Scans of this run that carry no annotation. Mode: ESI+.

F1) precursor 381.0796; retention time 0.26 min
mz <- c(76.0218, 126.0229, 162.0222, 179.0488, 181.9804, 201.9343, 254.7596, 256.0124, 308.0908, 381.0809)
intensity <- c(13, 7, 34, 28, 11, 9, 7, 8, 13, 100)

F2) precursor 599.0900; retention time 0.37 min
mz <- c(81.9668, 84.1025, 89.0818, 89.0875, 216.9785, 245.1898, 287.1970, 335.0064, 421.9571, 467.0488, 471.9990)
intensity <- c(6, 6, 6, 6, 100, 6, 6, 92, 7, 26, 8)

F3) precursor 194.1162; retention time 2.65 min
mz <- c(58.0657, 107.0491, 135.0442, 170.9147, 188.9248, 194.1173)
intensity <- c(17, 3, 56, 5, 15, 100)

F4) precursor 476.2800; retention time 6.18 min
mz <- c(120.9662, 173.8790, 307.7769, 313.2729, 366.8351, 415.2216, 433.2330)
intensity <- c(9, 6, 7, 46, 7, 24, 100)

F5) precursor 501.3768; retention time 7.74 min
mz <- c(86.0965, 90.0440, 102.9448, 212.1386, 218.8296, 264.2684, 501.3772)
intensity <- c(2, 1, 1, 2, 2, 19, 100)

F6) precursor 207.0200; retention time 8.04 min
mz <- c(115.9642, 116.9721, 133.9748, 156.9911, 165.1137, 165.9910, 184.0017)
intensity <- c(100, 5, 33, 3, 4, 5, 11)

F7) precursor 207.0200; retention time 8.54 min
mz <- c(115.9642, 116.9721, 133.9749, 156.9909, 165.1140, 165.9913, 184.0020)
intensity <- c(100, 6, 38, 4, 4, 6, 10)

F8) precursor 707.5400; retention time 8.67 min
mz <- c(86.0967, 124.9998, 184.0736, 185.0772)
intensity <- c(13, 6, 100, 14)

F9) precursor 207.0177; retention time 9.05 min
mz <- c(115.9643, 116.9722, 133.9749, 156.9913, 165.1140, 165.9913, 184.0019)
intensity <- c(100, 6, 35, 3, 4, 6, 11)

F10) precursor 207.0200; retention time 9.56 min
mz <- c(115.9643, 116.9720, 133.9748, 156.9910, 165.1138, 165.9912, 166.0982, 184.0021)
intensity <- c(100, 5, 36, 4, 6, 4, 3, 13)

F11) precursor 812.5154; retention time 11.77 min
mz <- c(90.9769, 124.9375, 142.9476, 158.9645, 167.9798, 176.9928, 185.9908, 226.0222, 226.9525, 329.2439, 349.2109, 463.2215, 485.2095, 812.5226)
intensity <- c(8, 44, 8, 12, 100, 8, 29, 7, 11, 11, 12, 24, 9, 20)

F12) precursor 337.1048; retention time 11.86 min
mz <- c(118.9691, 174.9901, 185.0117, 189.0056, 203.0216, 203.1124, 218.8686, 308.9006, 337.1057)
intensity <- c(5, 9, 5, 21, 8, 5, 19, 23, 100)

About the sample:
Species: Mus musculus
MS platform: Q Exactive
Study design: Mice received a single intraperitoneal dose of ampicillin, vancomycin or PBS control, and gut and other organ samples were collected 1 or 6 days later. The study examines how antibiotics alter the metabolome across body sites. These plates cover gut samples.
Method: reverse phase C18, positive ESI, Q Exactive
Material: esophagus
Extract: methanol-water (1:1)
Study: ABX 3D Mouse Plates 1-16
Repository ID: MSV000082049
